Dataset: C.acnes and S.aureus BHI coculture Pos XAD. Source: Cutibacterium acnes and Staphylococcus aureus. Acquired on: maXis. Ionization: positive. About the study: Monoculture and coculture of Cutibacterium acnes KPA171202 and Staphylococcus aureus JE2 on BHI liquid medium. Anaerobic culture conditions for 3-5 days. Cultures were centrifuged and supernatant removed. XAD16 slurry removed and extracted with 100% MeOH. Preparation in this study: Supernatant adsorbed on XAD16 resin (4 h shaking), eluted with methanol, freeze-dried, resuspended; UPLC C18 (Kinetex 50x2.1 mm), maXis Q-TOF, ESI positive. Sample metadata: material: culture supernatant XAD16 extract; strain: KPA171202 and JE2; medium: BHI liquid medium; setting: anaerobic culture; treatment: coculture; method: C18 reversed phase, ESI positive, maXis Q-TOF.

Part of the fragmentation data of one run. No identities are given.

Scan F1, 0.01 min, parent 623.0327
strong (>30%): 477.9900 540.0059 558.0159 623.0325
medium (5-30%): 289.9417 331.9533 351.9586 353.9537 393.9705 413.9772 415.9725 455.9874 457.9854 475.9924 541.0088
weak (<5%): 269.9367 329.9582 478.9933

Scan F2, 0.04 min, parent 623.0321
strong (>30%): 477.9888 540.0058 558.0170 623.0331
medium (5-30%): 289.9446 331.9528 351.9600 353.9557 393.9690 413.9771 415.9721 455.9858 457.9838 475.9940 541.0095
weak (<5%): 349.9653 395.9655 478.9857

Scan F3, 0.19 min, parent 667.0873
strong (>30%): 622.0274
medium (5-30%): 455.9816 540.0040 558.0156 623.0274
weak (<5%): 393.9753 476.0047

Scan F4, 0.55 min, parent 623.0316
strong (>30%): 477.9888 540.0063 623.0328
medium (5-30%): 289.9423 291.9341 331.9532 351.9585 353.9524 393.9687 413.9780 415.9718 455.9884 457.9814 475.9933 541.0122 558.0176
weak (<5%): 373.9646 478.9815

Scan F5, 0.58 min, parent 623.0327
strong (>30%): 477.9888 540.0061 558.0174 623.0324
medium (5-30%): 289.9431 291.9400 331.9527 351.9594 393.9697 413.9763 415.9724 455.9870 457.9825 475.9958 541.0099
weak (<5%): 329.9577 333.9476 395.9659

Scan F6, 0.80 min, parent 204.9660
strong (>30%): 110.0694
medium (5-30%): 102.0526 112.1126 135.9470 147.1136 175.0975 176.1199 201.9879 202.9613
weak (<5%): 107.0479 108.0501 111.0561 112.0375 113.1160 116.0525 129.1034 130.0857 153.1015

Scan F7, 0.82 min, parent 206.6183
strong (>30%): 110.0695
medium (5-30%): 111.0733 129.1014 130.0478 130.0826 155.0916 175.0952 176.1184
weak (<5%): 138.0658 147.1108 156.0807 158.0889 176.0803 185.1014 205.1040

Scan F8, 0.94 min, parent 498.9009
strong (>30%): 158.9628 226.9503
medium (5-30%): 177.0588 191.0760
weak (<5%): 192.0807 200.0408 227.9542

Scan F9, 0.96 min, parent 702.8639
strong (>30%): 226.9502
medium (5-30%): 158.9629 191.0752 362.9248 430.9122
weak (<5%): 227.9534 294.9381

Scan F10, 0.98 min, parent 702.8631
strong (>30%): 226.9501
medium (5-30%): 158.9629 191.0757 362.9250 430.9116
weak (<5%): 227.9545 294.9380

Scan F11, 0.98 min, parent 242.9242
strong (>30%): 139.0849 155.0820 177.0605 185.0909
medium (5-30%): 110.0682 112.0769 116.0715 129.0992 140.0686 153.0972 157.0963 167.0841 186.0919 191.0759 209.0909 209.1227 225.1284 227.1125

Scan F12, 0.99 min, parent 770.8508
strong (>30%): 226.9503
medium (5-30%): 158.9628 191.0764 242.9242 294.9385 327.0495 362.9247 430.9115
weak (<5%): 177.0600 200.0402 359.1633 430.2004 445.2424 498.9007

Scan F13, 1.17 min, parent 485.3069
strong (>30%): 244.1648
medium (5-30%): 129.1011 130.0844 131.1165 147.1111 208.0985 225.1226 226.1517 242.1486 245.1677 354.2131 355.1970 485.3058
weak (<5%): 181.0965 209.0918 227.1468 356.2013

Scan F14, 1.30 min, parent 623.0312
strong (>30%): 477.9895 540.0056 558.0167 623.0313
medium (5-30%): 287.9468 289.9416 331.9523 351.9605 353.9547 393.9706 413.9752 415.9736 455.9878 457.9832 475.9912 541.0074
weak (<5%): 269.9377 478.9918

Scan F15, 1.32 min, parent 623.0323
strong (>30%): 477.9890 540.0059 558.0165 623.0316
medium (5-30%): 289.9418 331.9519 351.9595 393.9706 413.9771 415.9728 455.9867 457.9825 475.9912 478.9854 541.0073
weak (<5%): 287.9451 353.9563 395.9689

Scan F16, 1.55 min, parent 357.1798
strong (>30%): 187.1064
medium (5-30%): 110.0672 112.0848 127.0831 129.0627 136.0729 143.0805 153.0983 155.0813 171.0762 172.0790 187.0692 188.1107 209.0884 244.1270 286.1520 357.1826
weak (<5%): 229.1286

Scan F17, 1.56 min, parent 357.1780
strong (>30%): 155.0800 187.1061
medium (5-30%): 110.0681 127.0836 129.0664 143.0820 171.0769 181.0959 188.1108 209.0922 226.1544 227.1067 239.0752 244.1290 261.0363 268.1375 286.1492 357.1794

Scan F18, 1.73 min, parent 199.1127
strong (>30%): 110.0702
medium (5-30%): 111.0734 166.0596 178.1320 181.1080 197.1273
weak (<5%): 154.0726 156.0745

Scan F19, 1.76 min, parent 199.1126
strong (>30%): 110.0696
medium (5-30%): 111.0724 166.0597 178.1332 181.1091 197.1276
weak (<5%): 156.0764 169.1309 190.1335

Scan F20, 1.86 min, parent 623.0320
strong (>30%): 477.9902 540.0060 558.0167 623.0303
medium (5-30%): 291.9365 331.9544 351.9607 393.9723 413.9777 415.9727 455.9876 475.9937 541.0068 559.0184
weak (<5%): 269.9377 289.9442 373.9650 478.9894

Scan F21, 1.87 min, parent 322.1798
strong (>30%): 143.1168 175.1185 261.1234
medium (5-30%): 110.0696 129.1007 143.0819 144.1198 158.0911 171.0742 186.0872 227.1030 252.1010 269.1276 271.1405 286.1511 299.1378 303.1770 320.1696

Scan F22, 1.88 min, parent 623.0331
strong (>30%): 540.0059 558.0164 623.0324
medium (5-30%): 331.9533 351.9615 393.9692 413.9752 415.9719 455.9891 457.9839 475.9930 477.9882 541.0097
weak (<5%): 287.9482 289.9404 333.9484 353.9554 478.9883

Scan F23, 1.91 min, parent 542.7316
strong (>30%): 171.0744 187.1066 285.1197 357.1765
medium (5-30%): 127.0847 155.0804 159.0771 187.0705 188.1055 244.1274 257.1199 263.1009 272.1599 329.1832 358.1757 359.1568 444.2051 471.1834

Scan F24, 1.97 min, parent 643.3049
strong (>30%): 487.2144
medium (5-30%): 155.0803 175.1208 187.1017 254.1470 258.1106 325.1503 355.1640 373.1699 390.1590 456.2204 470.1887 470.2245 486.2164 488.2179 511.2502 544.2347 640.3026

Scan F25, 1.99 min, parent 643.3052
strong (>30%): 487.2152 488.2167 643.3079
medium (5-30%): 155.0798 254.1499 357.1752 373.1428 373.1648 390.1588 412.1823 456.2139 470.1863 486.2184 543.2375 544.2349 545.2457 640.3044 641.2921

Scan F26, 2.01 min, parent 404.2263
strong (>30%): 147.0748 244.1276
medium (5-30%): 110.0690 129.1011 130.0478 166.0602 173.1247 175.1161 186.0856 227.1032 231.1227 245.1367 249.1349 266.1277 266.1582 290.1488 323.1442 351.1428

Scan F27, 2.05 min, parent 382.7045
strong (>30%): 164.0786 187.1064 225.0965 254.1584
medium (5-30%): 110.0700 129.1009 130.0469 155.0803 156.0739 157.1322 169.1314 175.1213 212.1055 269.1633 272.1610 311.1807 339.1734 381.1686

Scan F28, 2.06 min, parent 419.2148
strong (>30%): 155.0774 171.0741 187.1065 197.1003 384.1962
medium (5-30%): 129.1018 143.0825 173.1301 198.9691 199.1067 203.1038 214.1244 228.1299 231.1001 263.1057 268.1301 280.9758 357.1794

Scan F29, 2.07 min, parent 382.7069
strong (>30%): 156.0748 187.1070 225.0966
medium (5-30%): 129.1018 164.0813 185.1022 195.1102 208.0727 212.0987 236.0690 242.1259 253.0947 254.1632 269.1627 283.1799 311.1837 339.1758 381.1765

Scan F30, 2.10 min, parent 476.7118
strong (>30%): 129.1008 143.1163 157.1329 177.0853 185.1251
medium (5-30%): 143.0800 171.0748 186.1244 187.1064 226.1226 244.1282 299.1696 318.1337 355.1632 390.1931 414.2004 459.2215 474.2469

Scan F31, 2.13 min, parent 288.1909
strong (>30%): 129.1001 143.1156 155.0798 183.1496 229.0990 240.1324
medium (5-30%): 110.0690 130.0481 150.0572 153.1019 155.1155 173.0898 175.1108 181.0986 185.1649 187.1065 195.1115 241.1349

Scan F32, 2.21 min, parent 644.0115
strong (>30%): 244.1651 330.1122 457.2041 486.2186 488.2030 580.3110
medium (5-30%): 129.0983 147.1072 171.0776 175.1176 187.1046 226.1543 267.1049 300.1218 391.1449 458.2033 487.2195 644.0051

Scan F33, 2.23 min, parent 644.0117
strong (>30%): 171.0750 175.1181 244.1639 300.1157 457.2047 488.1990 580.3107
medium (5-30%): 187.1066 226.1533 317.1461 330.1100 391.1376 414.1967 440.1782 458.2122 474.2303 486.2215 644.0077

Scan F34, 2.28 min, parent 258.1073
strong (>30%): 130.0479
medium (5-30%): 112.0887 116.0739 129.1002 131.0476 140.0805 167.0816 173.0935 175.1172 195.0740 196.0780 197.1291 200.1463 212.1552 213.0878 214.1308 223.0724 241.0820

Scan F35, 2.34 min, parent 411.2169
strong (>30%): 187.1060
medium (5-30%): 127.0838 136.0739 147.1153 155.0797 171.0771 188.1094 211.1097 219.1299 226.1179 244.1268 246.1370 262.1348 283.1877 297.1538 311.1865 368.2040 409.1982

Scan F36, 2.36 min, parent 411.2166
strong (>30%): 187.1069
medium (5-30%): 127.0864 129.1017 155.0801 169.0943 171.0735 188.1074 211.1073 228.1332 233.1362 244.1274 245.1289 311.1816 315.1678 322.1423 327.1380 340.2078 368.2040

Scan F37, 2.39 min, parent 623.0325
strong (>30%): 477.9900 540.0060 558.0172 623.0325
medium (5-30%): 289.9432 331.9520 351.9590 353.9568 393.9714 413.9751 415.9736 455.9861 457.9832 475.9935 541.0063
weak (<5%): 478.9899

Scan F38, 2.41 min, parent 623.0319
strong (>30%): 477.9890 540.0057 623.0319
medium (5-30%): 289.9441 331.9529 351.9590 393.9717 413.9779 415.9734 455.9862 457.9806 475.9933 541.0040 558.0179
weak (<5%): 269.9360 287.9470 373.9663 478.9905

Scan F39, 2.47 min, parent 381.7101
strong (>30%): 129.1015 136.0748 215.1380
medium (5-30%): 119.0462 137.0779 147.0432 181.0972 212.1063 239.1142 239.1510 240.1315 257.1241
weak (<5%): 101.0702 129.0641 211.1218 216.1421 292.1267 343.2334

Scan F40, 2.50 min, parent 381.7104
strong (>30%): 129.1009 136.0746 215.1378
medium (5-30%): 119.0473 137.0773 147.0419 181.0963 211.1194 216.1413 239.1126 239.1500 240.0957 240.1333 257.1235 292.1270 343.2307 367.2131
weak (<5%): 146.0921

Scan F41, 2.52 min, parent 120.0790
strong (>30%): 103.0526
medium (5-30%): 102.0452 104.0562 118.0635 120.0791

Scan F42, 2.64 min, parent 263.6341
strong (>30%): 110.0697 227.1132
medium (5-30%): 143.1182 156.0733 166.0609 181.1085 209.1022 228.1159 244.1641 251.1498
weak (<5%): 111.0743 138.0663 147.1110 223.1543 234.1218 245.1361

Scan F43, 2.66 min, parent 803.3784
strong (>30%): 332.1444 444.2458 472.2399 803.3823
medium (5-30%): 129.0989 183.1471 235.0928 240.1368 245.0785 258.1441 327.1682 333.1479 344.1420 355.1616 373.1686 445.2528 454.2279 473.2425

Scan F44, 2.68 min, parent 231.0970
strong (>30%): 120.0631 139.0847 159.0729 184.1076
medium (5-30%): 95.0546 102.0530 112.0713 113.0676 125.0724 130.0484 132.0835 140.0682 157.1070 183.1514 185.0855 185.1124 202.9595 212.1038

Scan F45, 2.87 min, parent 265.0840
strong (>30%): 110.0697
medium (5-30%): 104.0523 111.0763 126.0516 129.1011 130.0853 133.0301 143.1156 147.1147 150.0563 154.0487 166.0610 171.0728 181.1072 227.1146 228.1090 244.1655
weak (<5%): 209.0979

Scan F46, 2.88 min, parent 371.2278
strong (>30%): 130.0856 147.1104 197.1268 371.2285
medium (5-30%): 110.0671 127.0863 129.0649 129.1004 143.0797 148.1134 155.0801 156.0726 169.1358 181.1025 197.0980 198.1315 260.1261 260.1921

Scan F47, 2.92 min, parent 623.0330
strong (>30%): 477.9881 540.0060 623.0323
medium (5-30%): 197.1287 231.0952 259.0911 289.9424 326.1713 331.9559 351.9595 393.9722 413.9766 415.9716 455.9856 457.9821 475.9927 541.0095 558.0172

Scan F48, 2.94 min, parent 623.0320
strong (>30%): 477.9891 540.0057 558.0174 623.0313
medium (5-30%): 197.1264 259.0914 289.9424 331.9516 351.9622 393.9711 413.9767 415.9711 455.9858 457.9816 475.9943 541.0082
weak (<5%): 241.0817 353.9507

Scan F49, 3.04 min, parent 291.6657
strong (>30%): 129.1019 136.0739 215.1386 240.1321 247.1078
medium (5-30%): 107.0472 129.0659 137.0785 139.0859 167.0805 169.1345 195.1108 216.1412 222.1244 239.1517 240.0977 241.1360 254.1486

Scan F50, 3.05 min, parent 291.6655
strong (>30%): 129.1017 136.0734 215.1387 240.1339
medium (5-30%): 107.0489 129.0644 138.1265 169.1329 195.1100 212.1007 216.1411 222.1239 239.1472 240.0952 241.1370 247.1076 254.1505 275.1049

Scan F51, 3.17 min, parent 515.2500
strong (>30%): 127.0848 129.1017 155.0808 186.1229 302.1338 426.2349
medium (5-30%): 143.0796 157.0961 169.1317 171.0755 173.0895 187.1063 187.1249 205.0805 215.1032 244.1667 303.1391 313.1500

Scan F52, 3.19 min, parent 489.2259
strong (>30%): 203.1010 231.0968 245.0737 262.1380 304.1494
medium (5-30%): 102.0510 129.0992 140.0687 185.0923 204.1025 213.0853 258.1104 317.1448 346.1241 357.1668 372.1891 373.1718 390.1978

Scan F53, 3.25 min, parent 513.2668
strong (>30%): 127.0848 129.1004 155.0802 203.1031 302.1345
medium (5-30%): 156.0828 186.1234 226.1537 241.0818 242.1132 244.1288 244.1683 254.1483 256.1290 259.0901 260.1208 313.1483 426.2377

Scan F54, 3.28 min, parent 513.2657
strong (>30%): 127.0843 155.0797 203.1000 260.1219
medium (5-30%): 129.0993 156.0828 169.1326 187.1067 226.1552 236.1392 241.0812 242.1120 244.1290 244.1628 302.1270 311.1683 313.1515 513.2618

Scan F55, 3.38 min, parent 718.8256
strong (>30%): 171.0763 244.1284 300.1174 414.1961 415.1443 654.7990 655.2962 718.8283
medium (5-30%): 155.0796 230.1163 245.1313 272.1258 301.1493 428.1763 511.2524 628.2645 655.8036 681.3254

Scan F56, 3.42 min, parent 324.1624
strong (>30%): 272.1343
medium (5-30%): 183.1485 200.1493 210.0868 213.0857 229.1534 255.1062 271.1497 273.1366
weak (<5%): 112.0838 120.0789 178.0888 183.1207 227.1137 254.1234 269.1607

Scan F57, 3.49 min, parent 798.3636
strong (>30%): 454.2296 798.3641
medium (5-30%): 155.0821 187.1053 244.1278 268.1296 284.1250 345.1385 357.1756 424.1811 442.1915 455.2326 511.2491 512.2518 555.2374 594.2494 612.2671 613.2847

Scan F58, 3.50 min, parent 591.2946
strong (>30%): 223.1542 235.0916 332.1444 591.2943
medium (5-30%): 110.0699 157.0964 185.0914 240.1333 251.1495 314.1340 333.1480 361.1974 376.1883 379.2090 411.7292 424.7177 425.2170 501.2287

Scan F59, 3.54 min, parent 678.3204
strong (>30%): 678.3214
medium (5-30%): 171.0764 175.1178 177.1019 187.1062 244.1288 300.1172 457.2040 458.2060 474.2299
weak (<5%): 143.0804 189.0848 287.1333 317.1432 357.1722 414.2007 454.2274 661.3023

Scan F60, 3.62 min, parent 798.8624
strong (>30%): 272.1230 442.2284 551.7551 552.2568 632.7809 633.2830 713.8107 714.3120 798.8617
medium (5-30%): 143.1162 145.0482 171.1117 414.2334 542.7542 552.7592 636.8080 717.8382 718.3335

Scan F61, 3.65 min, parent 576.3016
strong (>30%): 217.1174 314.1702
medium (5-30%): 110.0687 155.0864 171.0751 183.1485 235.1178 244.1287 249.0971 266.1237 315.1709 363.1765 364.1773 454.2276 500.2354 573.3148 576.2983
weak (<5%): 419.7167

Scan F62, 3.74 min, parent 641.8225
strong (>30%): 217.1167 314.1704
medium (5-30%): 235.1182 244.1278 269.1064 315.1734 363.1761 380.1716 397.1653 471.2255 485.2399 573.3149 641.8218
weak (<5%): 213.1229 266.1234 302.1706 380.6725 631.2789

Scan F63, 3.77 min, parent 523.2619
strong (>30%): 187.1063 217.1177 357.1755
medium (5-30%): 127.0829 129.1019 143.0821 147.0745 155.0803 171.0736 215.1378 218.1192 226.1181 240.1338 243.1108 244.1285 317.1450 318.1413 339.2024

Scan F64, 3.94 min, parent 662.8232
strong (>30%): 203.1015 662.8232
medium (5-30%): 110.0696 116.0692 231.0964 235.1183 245.0760 253.1286 346.1241 472.2170 475.1663 547.7759 591.2961 591.7966 605.2916 605.7918 609.3356 660.3099

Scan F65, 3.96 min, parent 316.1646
strong (>30%): 272.1342
medium (5-30%): 183.1225 200.1497 213.0863 227.1131 229.1534 255.1078 273.1367
weak (<5%): 112.0859

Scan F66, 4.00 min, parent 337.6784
strong (>30%): 143.1166 233.1273 244.1281
medium (5-30%): 130.0479 136.0738 147.0751 171.1118 227.1017 245.1313 261.1234
weak (<5%): 129.1006 144.1197 234.1309

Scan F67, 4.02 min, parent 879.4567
strong (>30%): 454.2288 511.2504 879.4568
medium (5-30%): 155.0799 187.1066 268.1286 325.1496 357.1754 455.2321 505.2766 512.2540 523.2874 693.3567 721.3892 722.3900
weak (<5%): 183.1480 341.2166 426.2324

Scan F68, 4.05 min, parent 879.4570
strong (>30%): 454.2287 511.2500 879.4581
medium (5-30%): 155.0801 183.1464 187.1059 244.1285 256.1271 268.1313 325.1526 357.1750 455.2317 512.2559 523.2869 693.3565 721.3862 722.3869
weak (<5%): 341.2173

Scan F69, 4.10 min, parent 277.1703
strong (>30%): 183.1476 211.1427
medium (5-30%): 130.0483 147.0748 169.1326 184.1487 197.1271 212.1458 227.1013 228.1040 244.1293 264.2056
weak (<5%): 115.0854 120.0794 170.1368 198.1286 245.1298

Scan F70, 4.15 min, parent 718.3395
strong (>30%): 718.3401
medium (5-30%): 110.0699 116.0694 235.1176 245.0762 253.1279 457.1547 490.2632 586.2007 646.8105 660.8090 661.3085
weak (<5%): 102.0532 494.3072 609.3348 647.3109 661.8074 669.8140

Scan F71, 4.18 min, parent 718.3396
strong (>30%): 110.0695 245.0760 253.1289 428.2122 457.1556 718.3409
medium (5-30%): 116.0699 213.0847 235.1175 341.1809 342.1287 432.1715 494.3080 586.1965 609.3322 660.8059 661.3152 699.2834

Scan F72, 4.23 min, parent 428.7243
strong (>30%): 186.1224 284.1234
medium (5-30%): 127.0856 130.0485 141.1005 148.0592 155.0804 169.0952 173.1277 183.1478 214.1174 217.1324 244.1639 247.1275 256.1284 285.1260 369.2125 397.2081

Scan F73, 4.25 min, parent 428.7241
strong (>30%): 155.0796 186.1227 284.1232
medium (5-30%): 127.0848 130.0481 141.1006 148.0589 169.0958 183.1470 214.1172 217.1319 244.1638 247.1272 256.1276 285.1259 337.2201 369.2121 397.2068

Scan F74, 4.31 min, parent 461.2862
strong (>30%): 157.0964 223.1544 229.1535
medium (5-30%): 110.0700 178.1335 183.1479 205.1003 224.1566 230.1547 251.1500
weak (<5%): 206.1288 211.1443
